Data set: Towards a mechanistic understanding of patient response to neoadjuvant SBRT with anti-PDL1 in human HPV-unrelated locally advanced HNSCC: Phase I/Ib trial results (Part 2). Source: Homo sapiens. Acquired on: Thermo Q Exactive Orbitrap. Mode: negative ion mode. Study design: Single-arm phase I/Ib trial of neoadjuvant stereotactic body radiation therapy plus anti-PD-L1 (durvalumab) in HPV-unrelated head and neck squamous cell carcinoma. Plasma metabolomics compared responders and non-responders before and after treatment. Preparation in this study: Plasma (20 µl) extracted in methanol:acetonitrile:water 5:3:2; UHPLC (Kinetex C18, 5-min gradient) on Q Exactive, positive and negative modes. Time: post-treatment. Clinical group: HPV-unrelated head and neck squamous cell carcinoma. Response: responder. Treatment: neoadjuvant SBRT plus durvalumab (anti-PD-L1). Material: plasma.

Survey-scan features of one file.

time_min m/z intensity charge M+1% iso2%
1.09 172.993 1.2e5 - - -
1.09 160.892 5.7e4 - - -
1.09 130.982 5.1e4 1 12 -
1.09 123.019 3.7e4 - - -
1.09 155.045 2.4e4 - - -
1.09 118.931 1.0e4 - - -
1.09 162.030 8.3e3 - - -
1.09 240.981 8.1e3 - - -
1.09 146.996 7.8e3 - - -
1.09 180.041 7.5e3 - - -
1.09 134.071 6.9e3 - - -
1.09 142.040 6.7e3 - - -
1.09 120.953 6.6e3 - - -
1.09 198.970 6.5e3 - - -
1.09 139.039 6.2e3 - - -
1.09 142.061 6.1e3 - - -
1.09 111.044 6.0e3 - - -
1.09 125.059 5.8e3 - - -
1.10 120.019 3.7e4 - - -
1.10 109.003 2.2e4 - - -
1.10 159.030 9.3e3 - - -
1.10 292.945 7.6e3 - - -
1.10 232.921 6.5e3 - - -
1.10 79.016 5.7e3 - - -
1.11 82.016 1.1e4 - - -
1.11 117.020 8.2e3 - - -
1.11 119.060 7.4e3 - - -
1.11 174.946 7.1e3 - - -
1.11 121.941 5.0e3 - - -
1.12 80.915 1.1e4 - - -
1.12 286.997 5.9e3 - - -
1.12 222.976 5.7e3 - - -
1.12 207.105 5.3e3 - - -
1.13 91.029 1.8e5 - - -
1.13 118.925 2.8e4 - - -
1.13 135.019 1.7e4 - - -
1.13 144.029 6.2e3 - - -
1.13 209.067 4.8e3 - - -
1.13 125.054 5.7e3 - - -
1.16 147.030 1.4e4 - - -
1.16 132.019 1.2e4 - - -
1.17 166.899 9.0e3 - - -
1.17 349.005 5.4e3 - - -
1.19 131.035 1.3e4 - - -
1.19 184.915 5.4e3 - - -
1.19 126.943 4.4e3 - - -
1.19 141.029 2.7e4 - - -
1.19 153.029 1.3e4 - - -
1.19 128.009 5.0e3 - - -
1.19 153.867 4.8e3 - - -
1.20 91.029 1.8e5 - - -
1.20 121.941 5.9e3 - - -
1.21 111.019 8.3e4 - - -
1.21 108.019 8.0e4 - - -
1.21 115.014 2.4e4 - - -
1.21 112.003 1.6e4 - - -
1.21 170.056 1.2e4 - - -
1.21 131.045 1.0e4 - - -
1.21 139.014 1.0e4 - - -
1.21 204.063 1.0e4 - - -
1.21 159.066 9.0e3 - - -
1.21 154.946 8.2e3 - - -
1.21 123.038 7.5e3 - - -
1.21 241.217 7.1e3 - - -
1.21 129.018 6.8e3 - - -
1.21 130.013 6.6e3 - - -
1.21 105.959 6.5e3 - - -
1.21 289.995 5.2e3 - - -
1.22 222.955 7.0e3 - - -
1.25 90.008 7.7e4 - - -
1.25 93.008 7.2e4 - - -
1.25 124.014 5.2e4 - - -
1.25 80.000 3.8e4 - - -
1.25 94.003 3.4e4 - - -
1.25 136.014 1.7e4 - - -
1.25 121.998 1.3e4 - - -
1.25 83.000 1.2e4 - - -
1.25 123.030 1.0e4 - - -
1.25 121.003 9.6e3 - - -
1.25 144.019 7.1e3 - - -
1.25 109.998 7.0e3 - - -
1.25 145.014 5.9e3 - - -
1.25 222.884 5.4e3 - - -
1.25 96.008 5.8e4 - - -
1.25 76.002 1.0e4 - - -
1.25 197.042 7.7e3 - - -
1.25 193.951 6.1e3 - - -
1.25 207.967 5.9e3 - - -
1.25 108.923 5.7e3 - - -
1.25 207.105 5.7e3 - - -
1.25 105.029 5.6e3 - - -
1.25 102.932 5.2e3 - - -
1.26 84.008 8.8e4 - - -
1.26 138.030 3.2e4 - - -
1.26 168.040 1.2e4 - - -
1.26 114.029 1.2e4 - - -
1.26 161.011 1.2e4 - - -
1.26 142.025 9.7e3 - - -
1.26 208.939 9.5e3 - - -
1.26 221.946 8.6e3 - - -
1.26 176.949 8.4e3 - - -
1.26 235.962 8.1e3 - - -
1.26 222.030 7.9e3 - - -
1.26 210.900 7.9e3 - - -
1.26 152.885 7.3e3 - - -
1.26 196.905 6.6e3 - - -
1.26 176.969 6.4e3 - - -
1.26 86.006 6.4e3 - - -
1.26 213.185 6.2e3 - - -
1.26 197.903 6.1e3 - - -
1.26 165.931 5.9e3 - - -
1.26 144.110 5.0e3 - - -
1.26 97.028 5.0e3 - - -
1.26 154.050 5.0e3 - - -
1.26 207.077 4.7e3 - - -
1.27 89.924 8.1e3 - - -
1.27 106.013 8.0e3 - - -
1.28 131.035 1.4e4 - - -
1.29 91.029 1.7e5 - - -
1.29 155.001 2.5e4 - - -
1.29 129.018 5.5e3 - - -
1.29 105.959 5.4e3 - - -
1.29 114.988 3.8e3 - - -
1.30 72.992 7.6e4 - - -
1.30 88.987 3.8e4 - - -
1.30 299.802 2.2e4 - - -
1.30 174.969 9.6e3 - - -
1.30 159.040 6.5e3 - - -
1.30 126.944 5.0e3 - - -
1.30 123.007 4.2e3 - - -
1.30 97.003 4.5e4 - - -
1.30 165.041 1.2e4 - - -
1.30 107.011 1.2e4 - - -
1.30 107.995 1.1e4 - - -
1.30 98.011 8.7e3 - - -
1.30 92.928 7.8e3 - - -
1.30 107.925 6.6e3 - - -
1.30 119.060 4.9e3 - - -
1.31 151.025 6.3e3 - - -
1.32 112.026 5.0e3 - - -
1.32 125.023 4.9e3 - - -
1.34 151.014 5.7e3 - - -
1.34 175.071 4.9e3 - - -
1.35 142.899 6.2e4 - - -
1.35 232.059 3.9e4 - - -
1.35 174.889 3.5e4 - - -
1.35 187.097 3.5e4 - - -
1.35 147.044 3.3e4 - - -
1.35 208.960 1.7e4 - - -
1.35 106.927 1.4e4 - - -
1.35 240.910 1.0e4 - - -
1.35 214.072 7.5e3 - - -
1.35 177.041 6.6e3 - - -
1.35 176.959 6.0e3 - - -
1.35 213.001 5.7e3 - - -
1.35 134.071 5.4e3 - - -
1.35 261.914 5.0e3 - - -
1.35 207.967 4.8e3 - - -
1.36 264.837 6.5e3 - - -
1.36 109.014 6.3e3 - - -
1.36 246.939 6.1e3 - - -
1.36 116.971 4.8e3 - - -
1.36 119.033 4.1e3 - - -
1.37 294.030 5.7e3 - - -
1.37 167.056 5.1e3 - - -
1.37 144.019 5.4e3 - - -
1.38 118.926 2.1e4 - - -
1.38 131.035 1.0e4 - - -
1.38 190.050 8.6e3 - - -
1.38 83.049 4.2e3 - - -
1.39 178.050 6.1e4 - - -
1.39 118.003 1.7e4 - - -
1.39 79.016 6.1e3 - - -
1.39 103.919 5.3e3 - - -
1.39 146.071 4.2e3 - - -
1.40 148.014 6.5e3 - - -
1.40 158.035 4.9e3 - - -
1.40 126.038 4.6e3 - - -
1.40 128.009 4.4e3 - - -
1.41 207.077 6.5e3 - - -
1.41 239.077 4.7e3 - - -
1.41 115.000 4.1e3 - - -
1.44 109.998 5.7e3 - - -
1.44 171.040 4.5e3 - - -
1.45 129.017 5.0e3 - - -
1.46 106.003 5.4e3 - - -
1.47 98.011 8.7e3 - - -
1.47 100.014 7.4e3 - - -
1.47 166.025 4.6e3 - - -
1.48 172.993 6.2e4 - - -
1.48 199.804 2.3e4 - - -
1.48 163.839 9.5e3 - - -
1.48 115.002 6.5e3 - - -
1.48 112.026 5.3e3 - - -
1.48 120.953 4.1e3 - - -
1.48 91.029 1.7e5 - - -
1.48 197.807 5.0e4 - - -
1.48 195.810 3.9e4 - - -
1.48 172.957 2.1e4 - - -
1.48 257.819 1.1e4 - - -
